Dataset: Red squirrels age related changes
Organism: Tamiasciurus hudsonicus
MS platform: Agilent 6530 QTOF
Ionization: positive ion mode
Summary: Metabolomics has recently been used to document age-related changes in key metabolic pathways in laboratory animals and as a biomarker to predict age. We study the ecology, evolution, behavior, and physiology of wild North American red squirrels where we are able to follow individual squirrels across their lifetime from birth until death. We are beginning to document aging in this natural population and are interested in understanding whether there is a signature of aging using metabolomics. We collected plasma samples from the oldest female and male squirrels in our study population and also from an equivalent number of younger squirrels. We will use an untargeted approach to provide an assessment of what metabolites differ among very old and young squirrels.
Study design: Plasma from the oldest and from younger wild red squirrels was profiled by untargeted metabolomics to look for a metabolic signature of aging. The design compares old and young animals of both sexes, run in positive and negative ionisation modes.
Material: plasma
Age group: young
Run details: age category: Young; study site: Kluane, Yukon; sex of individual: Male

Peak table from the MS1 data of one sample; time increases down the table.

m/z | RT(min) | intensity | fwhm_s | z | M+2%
116.986 | 23.88 | 5.2e3 | 20 | - | -
459.385 | 23.88 | 3.9e3 | 3 | - | -
214.988 | 23.88 | 3.0e3 | 35 | - | -
915.733 | 23.89 | 9.2e3 | 3 | - | -
728.557 | 23.89 | 4.7e3 | 8 | - | -
657.503 | 23.89 | 4.4e3 | 5 | 1 | -
754.536 | 23.89 | 1.5e4 | 7 | 1 | -
727.568 | 23.89 | 5.1e3 | 3 | - | -
620.490 | 23.90 | 1.5e4 | 4 | 1 | -
585.357 | 23.90 | 1.2e4 | 3 | 1 | 23
649.328 | 23.90 | 1.2e4 | 3 | 1 | 41
631.353 | 23.90 | 6.5e3 | 3 | - | -
322.679 | 23.90 | 6.4e3 | 4 | 2 | -
313.691 | 23.90 | 5.6e3 | 4 | - | -
74.097 | 23.90 | 5.2e3 | 4 | - | -
323.676 | 23.90 | 3.8e3 | 4 | - | -
910.640 | 23.90 | 3.6e3 | 3 | 2 | -
987.156 | 23.90 | 2.8e3 | 3 | 2 | -
849.056 | 23.91 | 1.7e4 | 3 | 2 | -
850.054 | 23.91 | 1.3e4 | 2 | - | -
578.446 | 23.91 | 9.7e3 | 3 | 1 | -
566.875 | 23.91 | 8.7e3 | 4 | - | -
575.361 | 23.91 | 7.2e3 | 3 | 2 | -
434.141 | 23.91 | 5.9e3 | 3 | 1 | -
688.330 | 23.91 | 5.4e3 | 4 | 1 | -
848.056 | 23.91 | 5.2e3 | 3 | - | -
979.166 | 23.91 | 3.9e3 | 3 | 2 | -
379.215 | 23.91 | 3.8e3 | 3 | - | -
971.163 | 23.92 | 4.5e3 | 3 | 2 | -
861.572 | 23.92 | 4.2e3 | 4 | - | -
853.585 | 23.92 | 3.8e3 | 5 | - | -
622.478 | 23.92 | 3.4e3 | 5 | - | -
576.861 | 23.92 | 3.3e3 | 2 | - | -
550.401 | 23.93 | 9.6e3 | 3 | - | -
845.588 | 23.93 | 4.3e3 | 3 | - | -
672.335 | 23.94 | 1.1e4 | 5 | 1 | -
846.613 | 23.94 | 6.5e3 | 4 | - | -
626.329 | 23.94 | 5.8e3 | 7 | - | -
963.168 | 23.94 | 5.5e3 | 4 | 2 | -
567.869 | 23.94 | 4.4e3 | 3 | - | -
